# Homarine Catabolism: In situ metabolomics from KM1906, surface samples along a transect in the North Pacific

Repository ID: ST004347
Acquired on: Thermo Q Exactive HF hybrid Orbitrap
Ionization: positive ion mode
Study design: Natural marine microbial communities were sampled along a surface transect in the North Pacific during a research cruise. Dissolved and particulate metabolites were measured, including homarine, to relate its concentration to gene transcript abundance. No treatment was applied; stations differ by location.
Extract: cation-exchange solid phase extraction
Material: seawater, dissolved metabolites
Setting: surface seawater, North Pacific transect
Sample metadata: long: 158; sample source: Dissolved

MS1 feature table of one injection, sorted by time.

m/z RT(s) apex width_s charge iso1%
165.091 1313 1.5e4 7 - -
274.910 1313 9.3e4 46 - -
374.904 1313 4.9e4 86 - -
378.901 1313 3.3e4 20 - -
212.936 1313 2.9e4 41 - -
136.950 1314 8.0e4 212 - -
375.938 1314 4.9e4 168 - -
380.900 1314 3.0e4 19 - -
261.121 1314 1.9e4 9 - -
290.884 1314 1.6e4 12 - -
143.040 1315 9.1e4 167 - -
140.959 1315 6.1e4 238 - -
123.067 1315 4.2e4 61 - -
186.912 1315 4.1e4 47 - -
119.040 1315 3.4e4 106 - -
399.028 1315 1.7e4 29 - -
188.942 1315 1.6e4 10 - -
